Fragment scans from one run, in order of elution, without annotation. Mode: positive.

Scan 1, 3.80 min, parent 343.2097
# ProductMz | Abund
121.0656 | 15
137.0929 | 29
153.0873 | 18
155.1073 | 35
169.1208 | 21
173.1179 | 17
181.0489 | 46
183.1100 | 21
210.1449 | 16
289.1989 | 16
308.0969 | 15
327.1598 | 19
341.2666 | 25
343.2079 | 100

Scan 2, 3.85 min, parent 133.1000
# ProductMz | Abund
91.0546 | 8
93.0708 | 5
104.0400 | 10
105.0707 | 11
117.0482 | 8
119.9677 | 5
131.0954 | 5
133.1010 | 100

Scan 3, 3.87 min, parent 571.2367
# ProductMz | Abund
137.0929 | 29
153.0561 | 25
161.0950 | 31
163.1079 | 21
165.0891 | 63
167.0693 | 24
184.0732 | 31
185.0804 | 47
207.1004 | 100
225.1104 | 37
327.1229 | 24
359.1465 | 79
360.1521 | 22
389.1625 | 22

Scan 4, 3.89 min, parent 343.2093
# ProductMz | Abund
95.0848 | 23
97.0676 | 17
123.1194 | 18
125.1016 | 16
137.0549 | 27
143.0850 | 16
143.1088 | 22
177.1212 | 15
181.0469 | 37
189.1151 | 15
291.1900 | 16
341.1543 | 17
341.1931 | 15
343.2093 | 100

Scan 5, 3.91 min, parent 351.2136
# ProductMz | Abund
91.0565 | 7
101.0585 | 7
137.0944 | 8
139.0590 | 7
150.1034 | 7
167.0638 | 7
193.1203 | 11
211.0708 | 7
232.1605 | 8
245.2097 | 7
333.2047 | 7
343.2246 | 12
349.1959 | 24
351.2141 | 100

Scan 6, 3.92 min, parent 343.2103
# ProductMz | Abund
85.0302 | 69
90.0670 | 76
138.1018 | 87
144.0711 | 74
155.1059 | 88
181.0505 | 97
182.0611 | 72
193.0347 | 75
219.1501 | 83
251.0405 | 75
265.1788 | 100
301.1605 | 72
302.9883 | 83
307.1482 | 82

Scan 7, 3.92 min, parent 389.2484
# ProductMz | Abund
123.0885 | 7
149.0240 | 10
161.0899 | 9
167.1033 | 10
177.0504 | 8
181.0807 | 12
231.1310 | 9
276.1812 | 10
278.0709 | 8
320.1269 | 8
359.1460 | 11
371.1537 | 9
387.2334 | 26
389.2489 | 100

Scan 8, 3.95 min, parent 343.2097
# ProductMz | Abund
83.0486 | 42
99.0439 | 41
125.0959 | 38
181.0482 | 78
183.1412 | 30
207.1025 | 32
209.1661 | 29
234.0516 | 30
247.0760 | 31
248.0948 | 37
289.1821 | 47
301.1391 | 35
341.2725 | 34
343.2069 | 100

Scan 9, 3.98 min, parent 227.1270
# ProductMz | Abund
82.0287 | 35
100.1135 | 41
107.0855 | 68
127.1176 | 38
135.0768 | 33
135.1167 | 40
151.1124 | 37
163.1103 | 61
168.1397 | 32
181.1228 | 35
191.1395 | 50
198.1488 | 40
215.0960 | 36
227.1244 | 100

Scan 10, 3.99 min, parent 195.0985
# ProductMz | Abund
91.0564 | 13
113.0585 | 10
137.9617 | 10
152.1538 | 12
157.0107 | 10
159.1152 | 10
163.0411 | 11
164.0505 | 10
170.9733 | 12
172.0625 | 11
178.1233 | 10
185.0820 | 11
191.0950 | 10
195.0976 | 100

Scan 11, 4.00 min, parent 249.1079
# ProductMz | Abund
81.0717 | 38
116.0630 | 45
139.1106 | 33
189.1214 | 34
211.2152 | 50
213.0887 | 39
217.0742 | 45
225.1412 | 37
229.0870 | 43
231.1105 | 44
240.0937 | 43
247.0810 | 48
247.1341 | 35
249.1096 | 100

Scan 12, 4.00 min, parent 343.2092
# ProductMz | Abund
131.0892 | 22
165.0578 | 17
173.1138 | 18
179.1196 | 22
181.0472 | 54
183.0966 | 19
200.0804 | 19
208.0633 | 17
227.1617 | 20
256.1525 | 30
325.1707 | 17
341.1687 | 23
341.2578 | 19
343.2107 | 100

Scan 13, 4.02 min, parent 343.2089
# ProductMz | Abund
95.0858 | 36
107.0833 | 46
133.1037 | 35
180.1054 | 39
181.0507 | 100
185.1360 | 38
215.1861 | 37
289.1723 | 57
291.1907 | 38
291.2348 | 39
325.1340 | 41
326.1918 | 53
329.1692 | 35
343.2088 | 86

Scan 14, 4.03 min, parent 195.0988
# ProductMz | Abund
80.0529 | 6
111.0447 | 5
135.0467 | 8
151.1062 | 6
153.1290 | 8
160.9865 | 5
163.0468 | 10
169.1181 | 6
173.0603 | 6
177.0901 | 7
177.1298 | 6
181.0834 | 6
185.0807 | 8
195.0983 | 100

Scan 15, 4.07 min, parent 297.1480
# ProductMz | Abund
109.1029 | 50
165.0811 | 64
174.0819 | 53
180.0337 | 50
199.0837 | 60
213.1790 | 50
215.1516 | 60
229.1566 | 55
233.0856 | 66
238.2249 | 50
250.8652 | 60
263.1637 | 62
277.1811 | 55
279.1416 | 100

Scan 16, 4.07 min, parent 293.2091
# ProductMz | Abund
89.0643 | 74
127.1118 | 73
145.1040 | 61
147.0865 | 60
157.1131 | 55
165.0719 | 73
171.1263 | 55
173.1301 | 67
195.1386 | 55
213.1616 | 73
241.1735 | 69
243.1597 | 58
279.1365 | 64
293.2102 | 100

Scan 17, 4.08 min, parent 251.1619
# ProductMz | Abund
83.0872 | 18
92.0533 | 18
99.0461 | 17
122.1046 | 17
148.0934 | 16
149.1283 | 18
151.1110 | 17
155.1099 | 26
159.1253 | 19
163.0692 | 19
172.0600 | 19
191.1253 | 33
230.0390 | 17
251.1584 | 100

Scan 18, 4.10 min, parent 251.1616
# ProductMz | Abund
109.0716 | 7
123.0774 | 7
143.0941 | 8
147.1200 | 8
149.1331 | 7
151.0914 | 7
195.0424 | 7
197.0522 | 8
205.1543 | 9
206.0883 | 7
210.0381 | 9
229.0058 | 7
235.1647 | 8
251.1609 | 100

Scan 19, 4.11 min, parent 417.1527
# ProductMz | Abund
137.0569 | 46
161.0680 | 27
163.0691 | 27
167.0704 | 31
173.0564 | 50
173.1360 | 31
181.0485 | 57
191.0702 | 100
205.0829 | 34
210.0813 | 30
226.1148 | 29
293.0700 | 32
385.1216 | 34
415.2113 | 37

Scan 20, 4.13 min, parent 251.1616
# ProductMz | Abund
95.0840 | 5
117.0526 | 6
124.0876 | 6
171.1201 | 5
175.1165 | 5
180.0631 | 5
188.1169 | 5
189.0889 | 5
193.1239 | 6
212.1642 | 5
234.1502 | 7
235.1618 | 5
249.1043 | 6
251.1607 | 100

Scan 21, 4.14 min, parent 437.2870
# ProductMz | Abund
120.0848 | 7
145.0992 | 5
193.0930 | 5
195.1104 | 7
197.0692 | 7
219.1003 | 6
221.1372 | 8
251.1594 | 9
252.1824 | 6
400.7943 | 6
419.2761 | 10
435.2260 | 15
435.2726 | 10
437.2860 | 100

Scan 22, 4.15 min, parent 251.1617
# ProductMz | Abund
81.0343 | 2
106.0390 | 2
112.0821 | 3
113.0101 | 4
113.0968 | 4
150.1255 | 3
173.1311 | 5
187.1476 | 2
189.1655 | 3
228.0685 | 3
229.0423 | 3
233.1563 | 2
235.1738 | 3
251.1616 | 100

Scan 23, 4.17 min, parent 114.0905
# ProductMz | Abund
87.0866 | 4
100.5118 | 11
114.0920 | 100

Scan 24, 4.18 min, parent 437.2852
# ProductMz | Abund
123.0401 | 8
194.0693 | 6
202.9933 | 6
217.1474 | 9
225.1087 | 6
243.1472 | 6
250.1564 | 6
251.1608 | 11
297.0726 | 6
355.0896 | 6
371.1550 | 7
435.2267 | 7
435.2688 | 27
437.2875 | 100

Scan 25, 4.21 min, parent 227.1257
# ProductMz | Abund
83.0509 | 26
105.0707 | 23
107.0875 | 21
108.0897 | 21
119.0874 | 27
127.1108 | 52
139.0755 | 22
143.0873 | 21
149.1307 | 22
181.1273 | 23
209.1513 | 35
210.1626 | 22
217.1436 | 21
227.1232 | 100

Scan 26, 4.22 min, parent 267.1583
# ProductMz | Abund
95.0490 | 21
99.0443 | 20
99.0797 | 19
107.0842 | 18
121.0983 | 30
127.0767 | 34
180.0692 | 19
204.1760 | 20
209.0539 | 19
221.0909 | 18
248.1573 | 22
249.1066 | 26
249.1464 | 26
267.1562 | 100

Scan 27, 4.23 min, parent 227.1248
# ProductMz | Abund
100.0756 | 31
127.1086 | 48
167.1035 | 32
169.0845 | 30
169.1210 | 31
180.1402 | 29
183.1761 | 31
191.1378 | 46
193.1215 | 29
195.0897 | 33
203.0753 | 35
205.0718 | 29
209.1615 | 31
227.1255 | 100

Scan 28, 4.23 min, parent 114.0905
# ProductMz | Abund
90.9996 | 11
114.0913 | 100

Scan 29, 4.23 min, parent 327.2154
# ProductMz | Abund
81.0682 | 58
95.0859 | 74
149.0967 | 99
155.1018 | 55
201.1421 | 50
203.1489 | 50
264.2021 | 53
275.2042 | 65
277.0815 | 60
292.1927 | 51
293.2087 | 89
308.2203 | 67
325.1996 | 60
327.2128 | 100

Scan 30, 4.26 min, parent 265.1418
# ProductMz | Abund
87.0438 | 28
101.0265 | 29
109.0633 | 42
125.0971 | 30
127.1098 | 52
159.1152 | 29
163.0894 | 31
179.1038 | 32
195.1896 | 35
200.0918 | 33
207.0981 | 38
225.1044 | 44
235.1477 | 29
265.1401 | 100

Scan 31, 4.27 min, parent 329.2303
# ProductMz | Abund
124.0875 | 12
131.0909 | 15
161.0572 | 14
172.1323 | 18
185.0267 | 13
213.1121 | 16
249.1889 | 16
292.1945 | 20
293.2181 | 12
295.2266 | 16
310.2432 | 23
311.2034 | 19
327.1258 | 13
329.2279 | 100

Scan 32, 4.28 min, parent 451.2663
# ProductMz | Abund
125.0994 | 17
137.0666 | 19
140.0742 | 16
210.1535 | 29
245.1258 | 19
251.1252 | 20
335.1813 | 52
375.2016 | 19
393.2134 | 42
412.2256 | 19
448.3012 | 18
449.2463 | 62
449.3059 | 19
451.2698 | 100

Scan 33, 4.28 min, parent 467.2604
# ProductMz | Abund
127.1087 | 55
167.0704 | 57
179.1039 | 42
251.1208 | 53
265.1467 | 46
282.0702 | 38
350.6939 | 42
388.2562 | 38
447.2655 | 49
465.1476 | 46
465.2109 | 77
465.2485 | 75
465.2583 | 47
467.2602 | 100

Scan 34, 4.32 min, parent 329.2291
# ProductMz | Abund
86.0598 | 10
109.0631 | 15
111.0802 | 11
201.1222 | 12
214.0939 | 12
252.1252 | 10
275.1991 | 12
293.1734 | 12
293.2132 | 13
295.2215 | 22
298.2041 | 17
311.1915 | 16
327.2171 | 11
329.2304 | 100

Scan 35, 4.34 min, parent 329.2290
# ProductMz | Abund
85.0613 | 8
100.0759 | 7
137.0943 | 7
151.1133 | 6
174.1497 | 6
209.1141 | 9
236.1027 | 7
268.1556 | 8
293.2053 | 8
295.1916 | 8
309.2136 | 7
327.2168 | 29
327.2504 | 11
329.2292 | 100

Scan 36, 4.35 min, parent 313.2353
# ProductMz | Abund
109.0993 | 18
111.0843 | 18
139.0355 | 18
143.1062 | 30
150.0984 | 18
167.1048 | 27
175.1586 | 18
181.1207 | 21
189.1268 | 20
213.1679 | 20
263.0753 | 25
278.2133 | 31
311.1958 | 24
313.2352 | 100

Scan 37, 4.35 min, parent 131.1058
# ProductMz | Abund
83.0527 | 31
89.0582 | 88
104.0785 | 32
107.0668 | 23
113.9629 | 14
131.1052 | 100

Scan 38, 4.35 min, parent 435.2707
# ProductMz | Abund
145.0989 | 7
209.0759 | 7
216.0326 | 7
229.1049 | 7
233.0851 | 7
377.1541 | 8
401.2097 | 10
403.8360 | 7
409.2313 | 8
417.2593 | 9
419.2693 | 9
433.2219 | 19
433.2590 | 16
435.2704 | 100

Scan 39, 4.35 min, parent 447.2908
# ProductMz | Abund
143.1139 | 8
149.0941 | 9
192.1087 | 8
195.0673 | 8
198.1419 | 9
232.1270 | 9
273.1465 | 9
297.6927 | 9
315.1326 | 9
340.7574 | 9
421.1568 | 8
430.2381 | 8
445.2737 | 21
447.2922 | 100

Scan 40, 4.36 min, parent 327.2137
# ProductMz | Abund
99.0401 | 8
127.1130 | 10
139.1149 | 11
147.1175 | 12
155.1073 | 9
183.1097 | 10
262.8368 | 8
291.1962 | 20
293.2099 | 11
303.2824 | 10
308.1879 | 16
311.1889 | 10
311.2242 | 12
327.2131 | 100

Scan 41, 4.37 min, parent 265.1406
# ProductMz | Abund
109.0666 | 24
109.1006 | 24
161.1201 | 30
169.0482 | 27
173.0653 | 26
184.0564 | 25
191.1032 | 26
193.1230 | 26
209.1199 | 37
220.1931 | 43
224.1698 | 29
246.0664 | 34
249.1085 | 40
265.1404 | 100

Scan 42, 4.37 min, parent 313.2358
# ProductMz | Abund
81.0699 | 13
133.1038 | 15
147.1157 | 12
149.0287 | 14
173.1318 | 17
193.1562 | 14
195.1379 | 16
199.1254 | 14
235.0714 | 14
275.2040 | 14
277.2169 | 28
295.1312 | 22
295.2253 | 26
313.2342 | 100

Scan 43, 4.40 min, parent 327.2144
# ProductMz | Abund
123.1105 | 18
125.0993 | 14
155.1089 | 25
177.1244 | 16
191.1060 | 12
196.0543 | 13
221.1913 | 12
225.1949 | 12
251.1534 | 13
276.1382 | 13
309.1198 | 13
309.2041 | 24
309.2486 | 14
327.2117 | 100

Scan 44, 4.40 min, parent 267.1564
# ProductMz | Abund
95.0866 | 14
123.0421 | 9
135.1160 | 17
137.1293 | 9
151.0889 | 9
165.0476 | 11
167.0972 | 9
175.1561 | 9
209.1271 | 9
221.1559 | 11
222.1178 | 9
231.1355 | 10
249.1466 | 22
267.1563 | 100

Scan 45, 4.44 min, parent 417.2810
# ProductMz | Abund
80.0546 | 6
100.1074 | 6
124.0476 | 6
147.0477 | 6
175.1272 | 7
235.1366 | 6
249.0506 | 6
316.1536 | 6
333.1549 | 9
383.2862 | 8
399.2869 | 10
415.2162 | 10
415.2665 | 25
417.2828 | 100

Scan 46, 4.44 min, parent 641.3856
# ProductMz | Abund
105.0673 | 22
133.0870 | 19
183.1169 | 19
213.1516 | 21
215.1369 | 25
243.1388 | 18
249.1434 | 19
268.1678 | 38
310.2142 | 18
361.2068 | 24
417.1463 | 32
514.3072 | 19
639.3884 | 21
641.3864 | 100

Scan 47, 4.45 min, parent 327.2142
# ProductMz | Abund
79.0545 | 10
99.0504 | 11
105.0747 | 9
119.0856 | 11
135.0883 | 11
151.1095 | 16
165.0656 | 10
194.1024 | 10
209.1157 | 15
245.1132 | 10
293.1994 | 21
311.2125 | 13
325.1963 | 15
327.2133 | 100

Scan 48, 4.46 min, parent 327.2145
# ProductMz | Abund
111.0791 | 19
132.0692 | 14
163.1154 | 16
183.1128 | 15
185.1278 | 18
193.1248 | 14
291.1964 | 27
307.1852 | 17
308.1871 | 17
309.1428 | 17
311.1901 | 19
311.2184 | 14
325.2113 | 17
327.2141 | 100

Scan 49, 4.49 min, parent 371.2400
# ProductMz | Abund
129.0639 | 8
137.0666 | 7
167.0681 | 8
173.0760 | 8
191.1142 | 7
225.0878 | 7
253.1525 | 7
267.1738 | 7
313.1353 | 7
325.1127 | 11
333.2380 | 7
353.2250 | 8
353.2651 | 10
371.2395 | 100

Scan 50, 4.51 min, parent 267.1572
# ProductMz | Abund
139.1080 | 17
149.1349 | 22
163.0732 | 16
167.1025 | 16
180.0684 | 17
181.0862 | 18
186.1109 | 21
230.0663 | 17
230.1194 | 17
239.1155 | 16
247.1095 | 15
249.1018 | 23
249.1576 | 16
267.1565 | 100

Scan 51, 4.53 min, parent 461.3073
# ProductMz | Abund
156.1452 | 5
162.1086 | 5
191.1063 | 5
229.2107 | 5
254.0960 | 6
275.1088 | 5
405.3123 | 5
431.1961 | 5
441.2586 | 8
443.2608 | 7
444.2615 | 5
445.1617 | 5
459.2908 | 42
461.3099 | 100

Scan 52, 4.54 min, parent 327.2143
# ProductMz | Abund
119.0804 | 19
123.0467 | 21
125.0918 | 20
140.1138 | 31
152.1075 | 33
164.1169 | 20
177.0884 | 20
190.1703 | 19
199.0542 | 24
291.2035 | 21
293.2098 | 31
305.1658 | 20
325.1950 | 31
327.2114 | 100

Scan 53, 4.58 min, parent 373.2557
# ProductMz | Abund
111.0762 | 10
137.0201 | 10
206.0725 | 10
211.1364 | 11
212.1121 | 10
260.1015 | 10
285.1303 | 10
288.0482 | 10
351.1856 | 10
355.1009 | 10
356.2952 | 10
371.1954 | 10
371.2400 | 41
373.2552 | 100

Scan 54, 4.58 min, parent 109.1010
# ProductMz | Abund
108.0505 | 22
109.0261 | 15
109.0614 | 22
109.1005 | 100
109.1236 | 4

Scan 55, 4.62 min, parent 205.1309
# ProductMz | Abund
113.0904 | 26
120.0550 | 23
130.0869 | 23
135.0816 | 28
142.0904 | 24
149.1017 | 34
149.1382 | 26
150.1304 | 25
156.0608 | 24
157.1206 | 23
178.1183 | 34
194.1026 | 23
202.0970 | 29
205.1285 | 100

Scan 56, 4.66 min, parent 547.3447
# ProductMz | Abund
123.0819 | 12
126.0954 | 10
179.1065 | 12
257.1218 | 12
273.0648 | 10
277.1139 | 9
309.1061 | 9
347.1782 | 12
353.2114 | 10
433.2306 | 10
510.3600 | 13
544.4044 | 10
545.3271 | 10
547.3450 | 100

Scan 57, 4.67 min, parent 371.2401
# ProductMz | Abund
83.0890 | 14
99.0803 | 18
101.0626 | 13
167.0485 | 12
173.1362 | 12
215.1427 | 14
229.1463 | 17
252.1665 | 13
255.1636 | 13
281.2661 | 13
291.1899 | 14
297.1582 | 13
313.2478 | 12
371.2400 | 100

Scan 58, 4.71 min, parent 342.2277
# ProductMz | Abund
121.1082 | 48
127.0797 | 65
168.1373 | 58
171.1003 | 100
189.1125 | 79
228.1218 | 67
249.1828 | 63
271.1630 | 57
296.2158 | 49
301.1426 | 53
305.2120 | 64
324.2180 | 98
325.1989 | 65
342.2238 | 75

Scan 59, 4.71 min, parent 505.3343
# ProductMz | Abund
109.1081 | 9
137.0892 | 8
163.0754 | 9
165.0914 | 15
191.0706 | 10
191.1394 | 8
196.1326 | 8
227.1178 | 10
263.1351 | 8
267.1661 | 9
290.1645 | 8
312.1653 | 9
503.3192 | 66
505.3290 | 100

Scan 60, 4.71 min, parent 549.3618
# ProductMz | Abund
120.0855 | 12
145.0610 | 15
184.0721 | 18
237.0512 | 16
293.1794 | 15
309.1728 | 12
327.1259 | 14
351.1374 | 12
531.2927 | 12
533.3289 | 13
539.5609 | 12
547.2807 | 24
547.3453 | 76
549.3630 | 100

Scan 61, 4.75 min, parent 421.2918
# ProductMz | Abund
117.0677 | 6
127.0751 | 6
131.0523 | 8
149.0616 | 7
167.1103 | 7
195.1288 | 7
286.1619 | 7
403.2779 | 7
404.2605 | 8
404.2909 | 7
418.7133 | 7
419.2390 | 9
419.2748 | 24
421.2917 | 100

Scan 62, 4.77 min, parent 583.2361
# ProductMz | Abund
176.0891 | 13
201.1251 | 15
202.1259 | 14
267.1609 | 12
277.1406 | 10
283.1299 | 12
343.1512 | 16
403.1741 | 14
463.1934 | 20
523.2186 | 43
524.2209 | 15
580.3492 | 10
581.2213 | 14
583.2347 | 100

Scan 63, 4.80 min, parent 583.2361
# ProductMz | Abund
95.0464 | 14
127.0416 | 11
159.1113 | 17
167.0681 | 14
183.1151 | 12
201.1224 | 20
249.1860 | 11
339.1797 | 11
343.1489 | 15
403.1701 | 21
463.1938 | 26
523.2184 | 29
524.2275 | 23
583.2339 | 100

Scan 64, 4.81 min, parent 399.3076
# ProductMz | Abund
99.0759 | 36
101.0654 | 40
148.1203 | 40
149.0945 | 35
181.1425 | 37
184.1301 | 38
226.1226 | 35
227.1282 | 73
230.1147 | 40
235.1390 | 42
251.1261 | 38
338.2282 | 35
379.2227 | 39
399.3100 | 100

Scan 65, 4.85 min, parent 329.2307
# ProductMz | Abund
79.9676 | 9
109.1025 | 11
129.0666 | 8
177.0850 | 8
177.1326 | 9
181.0809 | 10
198.1088 | 9
215.0816 | 8
238.0684 | 8
255.1017 | 8
275.1924 | 10
293.2147 | 10
313.2043 | 8
329.2293 | 100

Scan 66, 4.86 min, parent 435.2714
# ProductMz | Abund
120.0855 | 10
153.1292 | 9
166.0890 | 10
167.0632 | 16
189.1108 | 9
191.1091 | 9
227.1277 | 12
301.1759 | 9
319.1876 | 16
320.1920 | 10
335.1910 | 13
377.2235 | 12
433.2550 | 28
435.2706 | 100

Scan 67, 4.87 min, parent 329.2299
# ProductMz | Abund
87.0458 | 13
109.1049 | 13
125.0962 | 13
139.0779 | 13
172.1175 | 14
184.1401 | 13
189.1217 | 13
227.1985 | 13
243.0914 | 15
277.2133 | 22
293.2141 | 16
311.2141 | 26
313.2085 | 13
329.2303 | 100

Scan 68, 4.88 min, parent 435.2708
# ProductMz | Abund
153.0160 | 9
191.1035 | 15
221.1355 | 8
227.1277 | 13
231.1229 | 8
245.1425 | 12
261.0514 | 8
277.1818 | 9
289.1357 | 8
313.1283 | 8
319.1900 | 16
324.1789 | 10
433.2596 | 27
435.2730 | 100

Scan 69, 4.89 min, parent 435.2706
# ProductMz | Abund
81.0700 | 8
125.1016 | 9
155.1420 | 15
167.1101 | 8
245.1387 | 10
254.2130 | 8
291.1606 | 9
319.1492 | 9
319.1879 | 24
346.1886 | 14
399.2414 | 16
417.2644 | 10
433.2538 | 29
435.2702 | 100

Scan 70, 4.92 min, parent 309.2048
# ProductMz | Abund
81.0342 | 38
93.0689 | 59
97.0324 | 38
99.0817 | 53
107.0875 | 36
153.0995 | 37
193.1204 | 49
207.1425 | 49
256.2203 | 37
257.2038 | 38
275.2003 | 100
291.1513 | 47
291.2545 | 47
307.1881 | 60

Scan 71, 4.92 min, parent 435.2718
# ProductMz | Abund
137.1038 | 10
145.1015 | 11
155.1423 | 24
179.1038 | 10
260.2199 | 8
317.1709 | 9
319.1915 | 9
361.1964 | 8
377.2326 | 9
399.2350 | 14
400.2366 | 9
415.2598 | 9
433.2536 | 16
435.2715 | 100

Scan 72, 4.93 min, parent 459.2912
# ProductMz | Abund
97.0618 | 22
109.0701 | 17
149.0894 | 23
189.1106 | 22
233.1309 | 17
253.1559 | 36
269.1171 | 18
414.3188 | 25
439.2276 | 25
440.2688 | 18
441.2457 | 22
443.2862 | 18
457.2502 | 21
459.2897 | 100

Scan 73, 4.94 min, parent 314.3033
# ProductMz | Abund
83.0129 | 11
107.0567 | 14
109.0634 | 11
151.1494 | 22
170.1967 | 14
190.0879 | 11
197.1137 | 12
235.0807 | 11
249.1449 | 15
249.1877 | 11
277.1784 | 23
300.0887 | 13
303.6914 | 12
314.3051 | 100

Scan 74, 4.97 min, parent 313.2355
# ProductMz | Abund
91.0528 | 19
96.0538 | 22
109.1050 | 23
113.0590 | 21
125.0661 | 20
150.1401 | 19
213.1209 | 20
219.2180 | 21
249.1921 | 19
293.1861 | 20
295.2001 | 19
296.2201 | 22
297.2029 | 30
313.2343 | 100

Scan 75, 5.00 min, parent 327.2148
# ProductMz | Abund
123.0820 | 19
125.0913 | 18
155.1151 | 16
175.1116 | 15
193.1233 | 18
202.1049 | 21
206.0839 | 18
213.0687 | 16
267.2638 | 16
285.2797 | 27
291.1963 | 28
307.1381 | 18
307.1996 | 16
327.2140 | 100

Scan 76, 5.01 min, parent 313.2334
# ProductMz | Abund
95.0483 | 28
125.1327 | 25
143.0897 | 22
149.0991 | 29
149.1355 | 32
191.0319 | 21
210.1793 | 25
237.1059 | 24
279.1902 | 30
295.1845 | 22
295.2248 | 31
297.2113 | 24
311.2090 | 23
313.2321 | 100

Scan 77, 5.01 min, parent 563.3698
# ProductMz | Abund
177.0581 | 13
208.1092 | 15
249.1071 | 12
355.1530 | 10
371.1469 | 33
421.2531 | 12
445.2604 | 11
488.2572 | 10
505.3067 | 10
507.2531 | 12
514.7581 | 10
561.2745 | 12
561.3347 | 45
563.3753 | 100

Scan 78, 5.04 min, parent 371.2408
# ProductMz | Abund
107.0875 | 10
133.1026 | 10
185.0291 | 11
234.0818 | 12
257.1534 | 14
277.2214 | 10
347.1027 | 10
351.1926 | 10
353.2209 | 10
353.7455 | 10
360.7231 | 10
362.2048 | 11
369.2973 | 23
371.2401 | 100

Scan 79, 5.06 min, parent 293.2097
# ProductMz | Abund
93.0690 | 46
111.0824 | 52
149.0968 | 40
150.0889 | 38
153.0899 | 37
167.1231 | 42
171.1356 | 56
177.1325 | 39
183.0982 | 39
191.1447 | 42
195.1360 | 48
222.1195 | 49
277.2130 | 53
293.2069 | 100

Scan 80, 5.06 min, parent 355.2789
# ProductMz | Abund
101.0566 | 24
143.0851 | 31
157.1080 | 33
159.1129 | 25
163.0363 | 24
198.1115 | 24
198.1423 | 22
210.0642 | 27
225.0938 | 27
236.0756 | 24
266.1057 | 23
299.1974 | 23
353.2290 | 44
355.2833 | 100

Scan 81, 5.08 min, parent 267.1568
# ProductMz | Abund
99.0779 | 18
101.0592 | 20
109.1030 | 18
113.0945 | 26
151.1137 | 17
163.1140 | 17
207.1342 | 20
220.7811 | 20
222.1538 | 17
249.1458 | 18
249.1881 | 20
250.1775 | 21
259.1312 | 18
267.1575 | 100

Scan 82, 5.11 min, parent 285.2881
# ProductMz | Abund
112.1305 | 18
135.1161 | 16
175.1459 | 19
183.1817 | 18
211.1982 | 16
221.1918 | 18
228.0745 | 19
240.1897 | 21
240.2331 | 38
264.1378 | 16
266.1513 | 27
267.1941 | 29
275.1584 | 18
285.2899 | 100

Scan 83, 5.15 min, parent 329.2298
# ProductMz | Abund
93.0709 | 20
99.0823 | 18
105.0696 | 20
109.0988 | 22
125.0951 | 16
129.0511 | 24
171.0967 | 16
195.1010 | 15
195.1871 | 17
265.2173 | 23
293.2122 | 32
309.1968 | 25
311.2239 | 15
329.2262 | 100

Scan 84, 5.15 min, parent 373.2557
# ProductMz | Abund
109.1029 | 7
110.0686 | 7
121.0963 | 7
172.0993 | 7
173.1351 | 7
210.1536 | 7
218.1010 | 7
275.1977 | 10
283.2135 | 7
297.1688 | 7
329.2493 | 7
335.2457 | 12
371.2457 | 14
373.2566 | 100

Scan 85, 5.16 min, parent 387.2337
# ProductMz | Abund
83.0837 | 17
105.0683 | 16
109.0676 | 17
133.0765 | 18
135.0816 | 18
136.0746 | 19
158.0815 | 16
168.1064 | 17
194.0417 | 18
217.2387 | 20
367.2142 | 17
371.2496 | 24
385.2895 | 28
387.2345 | 100

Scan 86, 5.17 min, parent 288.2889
# ProductMz | Abund
85.0614 | 5
88.0726 | 5
106.0855 | 6
107.1205 | 7
135.1156 | 10
137.0930 | 5
150.0938 | 5
235.2024 | 10
251.9677 | 5
253.2157 | 7
258.2484 | 5
266.2290 | 5
269.1552 | 5
288.2888 | 100

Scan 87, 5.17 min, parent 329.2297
# ProductMz | Abund
123.1199 | 19
155.1074 | 19
171.1019 | 22
173.1141 | 21
183.1385 | 18
211.1273 | 17
295.2266 | 18
309.2039 | 34
311.2170 | 21
311.2431 | 19
312.2231 | 31
313.2596 | 20
327.2172 | 27
329.2288 | 100

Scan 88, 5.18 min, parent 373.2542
# ProductMz | Abund
165.0912 | 11
171.0836 | 10
179.1066 | 19
183.1278 | 11
189.2064 | 11
200.1004 | 10
223.0969 | 12
254.0833 | 11
313.6597 | 11
331.1927 | 11
355.2357 | 13
371.2419 | 22
371.2797 | 24
373.2541 | 100

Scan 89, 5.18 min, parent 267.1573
# ProductMz | Abund
84.9643 | 12
99.0818 | 15
112.1157 | 14
127.1096 | 21
136.0699 | 12
151.0378 | 11
161.1001 | 15
167.0434 | 12
167.0717 | 12
173.0917 | 12
191.1100 | 11
249.1566 | 13
249.2423 | 13
267.1556 | 100

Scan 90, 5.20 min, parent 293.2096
# ProductMz | Abund
95.0491 | 36
109.0993 | 42
127.1110 | 41
137.0932 | 51
159.1184 | 37
163.1127 | 57
165.0872 | 59
167.1077 | 57
187.0904 | 53
201.1254 | 37
251.1245 | 56
257.1888 | 47
259.2003 | 37
275.2035 | 100

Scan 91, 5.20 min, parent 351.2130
# ProductMz | Abund
85.0651 | 16
133.0884 | 16
151.0934 | 21
151.1098 | 18
164.0915 | 19
166.0967 | 16
199.1005 | 19
207.0983 | 15
243.1472 | 15
333.2113 | 18
333.3134 | 25
335.2776 | 16
349.1984 | 28
351.2157 | 100

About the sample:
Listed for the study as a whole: Homo sapiens, environmental samples
MS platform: maXis
Preparation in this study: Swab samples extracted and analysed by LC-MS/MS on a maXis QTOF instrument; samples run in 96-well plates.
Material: house wall surface
Data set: Amazon skin and environmental samples
MassIVE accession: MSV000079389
